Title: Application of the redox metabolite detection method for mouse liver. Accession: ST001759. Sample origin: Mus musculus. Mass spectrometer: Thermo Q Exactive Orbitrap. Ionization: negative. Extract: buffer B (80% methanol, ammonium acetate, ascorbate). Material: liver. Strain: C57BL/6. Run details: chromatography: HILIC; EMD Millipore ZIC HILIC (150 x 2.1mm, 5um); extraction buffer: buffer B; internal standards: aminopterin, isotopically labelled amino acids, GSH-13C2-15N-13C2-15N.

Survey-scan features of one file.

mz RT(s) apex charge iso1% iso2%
114.020 387 2.4e4 - - -
187.042 387 2.3e4 - - -
204.913 388 9.9e4 - - -
136.040 388 6.4e4 - - -
216.099 388 5.1e4 - - -
93.019 388 3.3e4 - - -
418.572 388 2.7e4 - - -
149.010 388 2.7e4 - - -
157.051 388 2.7e4 - - -
170.997 388 2.6e4 - - -
97.030 388 2.3e4 - - -
166.015 388 2.3e4 - - -
133.014 388 2.2e4 - - -
295.140 390 3.3e4 - - -
221.067 390 3.2e4 - - -
836.156 391 1.2e5 - - -
344.036 391 7.1e4 - - -
242.078 391 6.8e4 - - -
156.943 391 4.9e4 - - -
154.051 391 3.1e4 - - -
221.182 391 2.8e4 - - -
191.108 391 2.7e4 - - -
174.955 391 2.6e4 - - -
315.023 391 2.4e4 - - -
189.088 393 9.8e4 - - -
258.044 393 4.5e4 - - -
185.022 393 3.8e4 - - -
220.936 393 3.4e4 - - -
159.103 393 2.6e4 - - -
260.929 393 2.2e4 - - -
299.044 394 2.2e4 - - -
418.073 394 9.1e4 - - -
156.050 394 4.5e4 - - -
109.041 394 3.2e4 - - -
837.159 394 3.0e4 - - -
234.697 394 2.9e4 - - -
394.966 394 2.7e4 - - -
312.914 396 3.3e4 - - -
111.045 396 2.9e4 - - -
255.364 396 2.7e4 - - -
113.036 396 2.3e4 - - -
170.997 396 2.2e4 - - -
96.977 397 1.1e5 - - -
360.889 397 2.7e4 - - -
116.929 399 8.2e4 - - -
151.019 399 4.5e4 - - -
293.114 400 2.4e4 - - -
156.943 402 5.4e4 - - -
217.108 402 4.0e4 - - -
228.975 402 3.7e4 - - -
222.098 402 2.3e4 - - -
221.118 402 2.3e4 - - -
195.045 402 2.2e4 - - -
350.110 403 3.0e4 - - -
115.004 403 9.7e4 - - -
350.871 403 3.1e4 - - -
347.024 403 2.6e4 - - -
288.004 403 2.6e4 - - -
149.061 403 2.3e4 - - -
211.134 403 2.2e4 - - -
151.020 405 6.1e4 - - -
252.993 405 5.2e4 - - -
93.019 405 3.2e4 - - -
281.112 405 2.5e4 - - -
97.030 405 2.5e4 - - -
194.906 405 2.4e4 - - -
417.182 406 4.0e4 - - -
364.982 406 3.5e4 - - -
171.052 406 3.2e4 - - -
151.034 406 2.2e4 - - -
213.001 408 1.6e5 - - -
151.033 408 6.6e4 - - -
153.030 408 6.1e4 - - -
151.021 408 5.8e4 - - -
169.087 408 5.1e4 - - -
103.004 408 3.3e4 - - -
325.042 409 1.8e5 - - -
108.020 409 8.2e4 - - -
187.098 409 7.5e4 - - -
318.965 409 3.5e4 - - -
188.982 409 2.6e4 - - -
246.976 409 2.2e4 - - -
185.009 411 1.3e5 - - -
152.023 411 1.3e5 - - -
236.004 411 6.4e4 - - -
394.966 411 5.8e4 - - -
151.031 411 4.9e4 - - -
112.015 411 2.8e4 - - -
255.032 411 2.7e4 - - -
151.077 411 2.6e4 - - -
140.035 411 2.5e4 - - -
227.129 411 2.5e4 - - -
146.082 412 3.8e4 - - -
141.019 412 3.3e4 - - -
151.035 412 2.8e4 - - -
303.060 412 2.7e4 - - -
152.035 412 2.5e4 - - -
96.009 412 2.3e4 - - -
140.978 414 9.7e4 - - -
214.022 414 5.0e4 - - -
114.020 414 2.5e4 - - -
116.035 414 2.4e4 - - -
206.047 414 2.4e4 - - -
188.939 415 1.6e5 - - -
122.968 415 1.1e5 - - -
166.041 415 4.1e4 - - -
259.955 415 2.3e4 - - -
197.958 415 2.2e4 - - -
74.994 415 2.2e4 - - -
152.996 417 9.5e4 - - -
400.869 417 2.5e4 - - -
228.932 418 1.8e5 - - -
294.904 418 5.2e4 - - -
182.536 418 5.2e4 - - -
184.968 418 4.1e4 - - -
280.903 418 2.9e4 - - -
206.950 420 1.1e5 - - -
96.977 420 1.0e5 - - -
156.943 420 7.4e4 - - -
298.914 420 4.6e4 - - -
248.925 420 3.7e4 - - -
153.092 420 3.3e4 - - -
164.058 420 3.3e4 - - -
166.015 420 2.3e4 - - -
302.088 421 2.2e4 - - -
222.915 421 6.2e4 - - -
122.086 421 6.2e4 - - -
310.878 421 4.2e4 - - -
128.072 421 4.1e4 - - -
334.896 421 4.0e4 - - -
94.993 421 3.0e4 - - -
194.068 421 2.2e4 - - -
302.161 423 8.3e4 - - -
244.906 423 6.9e4 - - -
173.958 423 3.8e4 - - -
138.942 423 3.3e4 - - -
388.062 423 2.9e4 - - -
149.995 423 2.7e4 - - -
255.133 423 2.6e4 - - -
159.066 424 5.5e4 - - -
220.936 424 3.7e4 - - -
175.073 424 3.3e4 - - -
194.940 424 3.2e4 - - -
93.019 424 3.1e4 - - -
166.958 424 2.5e4 - - -
168.078 424 2.4e4 - - -
80.012 424 2.2e4 - - -
162.960 426 1.2e5 - - -
174.955 426 2.9e4 - - -
207.012 426 2.7e4 - - -
105.056 426 2.7e4 - - -
283.079 426 2.2e4 - - -
117.075 427 1.4e5 - - -
274.130 427 2.9e4 - - -
125.097 427 2.8e4 - - -
194.906 427 2.4e4 - - -
154.948 429 1.1e5 - - -
177.041 429 7.2e4 - - -
320.896 429 5.5e4 - - -
144.976 429 2.8e4 - - -
262.907 430 2.7e4 - - -
156.943 430 6.4e4 - - -
258.921 430 5.4e4 - - -
145.014 430 3.8e4 - - -
132.868 430 2.9e4 - - -
123.056 430 2.6e4 - - -
850.102 430 2.5e4 - - -
344.036 430 2.3e4 - - -
304.067 430 2.3e4 - - -
221.155 430 2.2e4 - - -
125.061 430 2.2e4 - - -
134.865 430 2.2e4 - - -
806.137 432 1.1e5 1 30 -
217.035 432 6.6e4 - - -
828.118 432 4.5e4 - - -
255.089 432 2.5e4 - - -
142.051 432 2.4e4 - - -
279.036 432 2.3e4 - - -
187.061 432 2.3e4 - - -
455.098 433 3.7e4 - - -
125.900 433 2.9e4 - - -
227.045 433 2.2e4 - - -
80.012 433 2.2e4 - - -
96.977 435 1.0e5 - - -
207.997 435 4.5e4 - - -
223.134 435 2.6e4 - - -
149.061 435 2.4e4 - - -
304.981 436 8.6e4 - - -
208.993 436 1.8e5 - - -
302.055 436 1.1e5 - - -
179.056 436 1.1e5 - - -
286.970 436 6.3e4 - - -
822.139 436 4.4e4 - - -
107.024 436 3.7e4 - - -
277.057 436 3.5e4 - - -
219.099 436 3.4e4 - - -
127.040 436 3.3e4 - - -
331.050 436 3.1e4 - - -
255.032 436 2.8e4 - - -
195.051 436 2.2e4 - - -
